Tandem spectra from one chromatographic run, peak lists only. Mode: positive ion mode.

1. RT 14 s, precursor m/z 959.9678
959.956:100 957.994:33 321.924:19 581.939:19 171.081:18 86.102:17 247.936:16 226.159:16 309.172:16 169.081:15 270.944:14 224.105:12 245.926:12 97.028:12 469.192:12 639.891:12 251.987:12 357.109:11 207.974:11 445.930:11 343.909:11 207.105:10 337.043:10 436.945:10 474.946:10 536.247:10 139.002:10 563.962:10 589.798:10 155.085:10 185.951:10 260.953:10 731.808:10 155.000:9 185.058:9 349.154:9

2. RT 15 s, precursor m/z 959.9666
959.962:100 958.005:31 399.053:23 499.725:17 493.997:17 327.025:16 440.181:16 384.961:15 392.910:15 641.686:14 672.276:14 677.975:14 727.885:14 677.900:14 335.956:13 582.605:13 453.955:13 790.005:13 388.090:12 431.939:12 250.912:12 676.003:12 602.787:11 605.984:11 391.940:10 270.948:10 470.821:9 660.948:9 395.457:8 611.977:8 494.887:7 527.708:7 690.721:6 433.925:6

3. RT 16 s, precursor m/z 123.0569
123.056:100 80.052:63 96.046:11 99.004:8 107.057:3

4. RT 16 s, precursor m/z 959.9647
959.970:100 957.984:28 921.984:19 790.658:15 312.907:14 851.856:14 727.873:13 139.987:13 711.977:13 175.989:12 357.858:11 698.634:11 594.773:10 400.042:10 506.752:10 247.932:10 256.938:9 693.953:9 459.431:9 464.822:9 654.845:8 245.928:8 358.928:8 825.980:8 791.013:7 378.893:5

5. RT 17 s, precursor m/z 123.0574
123.057:100 80.053:76 105.045:13 95.088:8 96.047:6 78.035:5

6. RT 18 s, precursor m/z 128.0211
105.005:100 123.016:68 86.995:59 118.036:38 100.024:29 119.039:11 96.991:11 106.006:10 128.024:10 125.014:7 102.974:5 85.965:5 86.961:4

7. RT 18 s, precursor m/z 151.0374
105.006:100 86.994:98 100.027:90 123.015:78 118.037:60 82.016:28 128.022:27 87.993:15 106.005:15 96.990:14 110.009:12 132.907:12 146.032:12 99.006:11 85.950:8 130.015:8 122.021:7 119.037:6 110.109:6 125.963:5 117.017:5 133.001:5

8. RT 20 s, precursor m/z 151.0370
123.015:100 86.995:75 105.006:72 118.036:35 128.020:24 110.010:18 100.029:18 82.015:15 122.022:12 83.017:11 146.030:9 122.064:7 97.009:7 102.971:6 80.995:6 103.974:6 106.007:6 133.007:5 106.998:5 133.037:5 106.028:4 126.999:4

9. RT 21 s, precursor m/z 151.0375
86.995:100 123.016:85 105.005:54 99.006:30 128.021:28 133.006:21 146.029:17 142.993:15 82.019:14 116.987:13 119.038:13 130.021:12 100.007:12 122.022:12 81.073:12 85.965:12 88.018:12 95.084:12 132.107:11 97.009:10 84.960:9 118.037:8 100.027:8 110.012:7 88.079:7 106.866:6 138.059:4

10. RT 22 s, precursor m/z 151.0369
105.006:100 86.996:63 123.016:57 82.015:46 100.024:44 118.040:37 128.022:34 122.024:32 99.007:22 88.001:16 119.041:16 115.003:16 90.904:15 77.011:14 142.987:14 132.102:13 98.979:13 126.998:12 106.006:11 74.929:10 137.046:10 146.031:7

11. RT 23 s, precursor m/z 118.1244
118.126:100 100.114:71 90.092:4 116.109:3

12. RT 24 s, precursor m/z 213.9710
84.963:100 172.944:30 120.983:14 185.024:14 136.923:13 77.045:13 85.965:13 128.063:13 92.951:12 128.953:12 102.972:12 166.982:12 133.038:11 141.022:10 118.943:10 106.937:8 135.024:8 143.998:8 138.989:8 196.097:7 195.988:4

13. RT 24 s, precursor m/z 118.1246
118.125:100 100.114:57 76.927:3 88.080:2 103.999:2

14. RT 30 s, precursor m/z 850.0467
808.002:100 245.936:29 675.978:13 319.936:12 808.998:11 248.916:10 359.950:9 254.971:7 850.050:7 247.932:7 411.948:6 101.997:6 563.974:6 517.349:5 543.972:5 370.980:5 161.041:5 212.920:5 236.968:5 339.931:5 524.955:5 241.954:4 676.984:4 695.980:4

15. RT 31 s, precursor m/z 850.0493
807.999:100 675.979:22 808.995:21 245.938:18 850.056:11 317.940:10 175.992:9 451.955:9 563.968:8 693.982:7 523.949:7 254.972:7 247.932:6 232.930:6 339.938:6 95.011:6 237.967:5 266.933:5 329.985:5 233.982:5 248.916:5 471.971:5 367.951:4 227.930:4 299.929:4 234.970:4 245.013:4 310.939:4

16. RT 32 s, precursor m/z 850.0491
808.002:100 809.007:20 675.980:18 299.934:9 328.974:7 431.940:6 451.949:6 543.958:6 337.951:5 693.992:5 263.953:5 412.930:5 266.920:5 359.948:4 248.932:4 245.942:4 256.966:4 317.933:4 695.993:4 809.995:4 243.933:4 563.960:4 807.892:4 319.938:4

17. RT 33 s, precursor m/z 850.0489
808.000:100 809.003:16 563.970:10 675.975:9 247.929:9 246.923:8 319.941:8 245.934:8 299.932:8 359.953:7 92.031:6 431.944:5 129.987:5 236.964:5 449.962:5 391.941:4 441.991:4 253.935:4 250.916:4

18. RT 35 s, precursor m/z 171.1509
84.962:100 141.022:15 107.960:14 81.073:14 106.966:13 138.995:12 88.955:12 96.082:12 153.138:11 121.088:11 129.039:11 171.150:11 120.984:10 150.973:9

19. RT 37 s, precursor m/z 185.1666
185.168:100 123.119:64 112.076:63 81.072:46 118.945:33 168.140:33 90.950:30 84.084:21 174.985:20 102.972:20 108.963:19 131.975:18 113.082:16 124.123:15 135.991:14 134.950:11 135.946:11 125.986:10 145.946:10 95.089:9 120.983:9 111.044:9 146.969:8 129.969:7 88.954:6

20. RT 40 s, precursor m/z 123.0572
123.057:100 80.051:82 78.036:12 96.044:11 107.092:4

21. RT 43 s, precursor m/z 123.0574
80.052:100 123.059:81 96.046:19 78.036:7 105.045:5

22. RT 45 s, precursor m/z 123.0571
80.053:100 123.056:73 96.044:13 106.026:8

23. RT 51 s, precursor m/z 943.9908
943.996:100 411.903:12 650.006:10 722.090:8 662.763:7 372.904:7 598.094:7 524.941:6 408.807:6 83.088:6 907.122:6 503.904:6 941.791:6 417.984:5 807.978:5

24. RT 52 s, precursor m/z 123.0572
123.058:100 80.052:62 96.047:47 90.989:8 99.006:5

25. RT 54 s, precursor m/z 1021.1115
100.114:100 83.088:53 922.005:16 101.116:8 340.912:6 923.003:5 101.074:4 1005.976:4 409.937:4 824.003:4 265.943:4 592.441:4 922.080:4 946.535:4

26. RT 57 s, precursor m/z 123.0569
80.052:100 123.057:96 96.047:17 105.045:6 78.035:5

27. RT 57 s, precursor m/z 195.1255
107.050:100 135.044:49 190.961:24 154.943:17 169.109:17 93.074:14 195.126:12 107.077:11 187.068:11 192.987:11 174.957:10

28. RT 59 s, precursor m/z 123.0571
80.051:100 123.059:91 78.035:20 96.050:12 106.030:4

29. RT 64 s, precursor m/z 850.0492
808.003:100 245.940:18 675.981:18 173.997:15 809.006:13 246.920:10 850.052:9 254.966:9 212.914:8 175.990:8 249.912:8 182.970:8 155.987:7 655.976:7 299.929:6 347.979:6 287.998:6 523.944:6 563.966:6 317.934:6 359.947:5 236.956:5 149.981:5 171.999:5 183.957:5 268.923:5 351.953:5 90.018:5 124.001:4 265.952:4 93.019:4 238.958:4 419.803:4

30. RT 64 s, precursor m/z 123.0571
123.058:100 80.053:58 78.037:13 107.066:10 81.057:7 106.029:4

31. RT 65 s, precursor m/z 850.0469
807.997:100 809.010:22 675.976:21 431.946:12 245.932:10 563.963:10 299.929:10 236.962:9 471.950:8 183.954:8 232.930:7 337.950:7 428.936:7 95.011:7 319.939:7 266.940:7 451.953:6 583.962:6 246.919:6 234.979:5 675.531:5 339.949:5 213.976:5 810.007:5 101.990:5 655.976:5 676.986:5 254.972:5 691.088:4 90.012:4 695.996:4 267.941:4 75.005:4 175.992:4 202.948:4 297.930:4

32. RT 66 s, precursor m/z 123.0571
123.058:100 80.053:46 78.037:30 79.044:10 105.048:10 106.029:5 96.040:3

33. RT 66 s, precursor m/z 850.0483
808.006:100 563.966:14 245.934:13 675.995:11 319.938:9 182.973:8 809.005:7 236.959:7 695.991:6 635.976:5 243.946:5 676.970:5 185.951:5 317.953:4 339.933:4 337.940:4 471.969:4

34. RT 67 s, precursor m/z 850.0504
808.002:100 809.003:14 175.991:12 431.956:10 319.928:9 850.060:9 675.989:9 563.972:8 543.968:7 245.937:7 101.991:7 230.922:7 234.976:6 266.932:6 246.931:6 248.915:6 256.965:5 635.960:5 232.935:5 693.989:5 243.944:4 655.982:4

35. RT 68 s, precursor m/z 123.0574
80.051:100 123.058:91 78.036:33 96.046:8 105.074:8

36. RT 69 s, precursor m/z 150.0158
84.962:100 97.012:53 99.006:33 126.999:27 122.100:27 123.015:18 78.988:17 106.996:15 104.000:14 145.006:14 108.085:11 118.037:11 95.089:9 80.995:9 120.984:8 130.970:6 108.959:5 108.986:4

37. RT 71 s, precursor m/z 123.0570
80.051:100 123.056:76 96.048:15 105.048:8 80.115:7 106.034:6 78.037:5 105.075:4

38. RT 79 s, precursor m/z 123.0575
80.052:100 123.058:82 96.047:29 81.069:6

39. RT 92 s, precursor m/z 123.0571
123.057:100 80.051:56 96.047:33 97.009:9 91.055:7

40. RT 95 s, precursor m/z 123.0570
123.058:100 80.052:99 96.045:42 78.037:8 81.055:8

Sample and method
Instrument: maXis
Run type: blank
Dataset: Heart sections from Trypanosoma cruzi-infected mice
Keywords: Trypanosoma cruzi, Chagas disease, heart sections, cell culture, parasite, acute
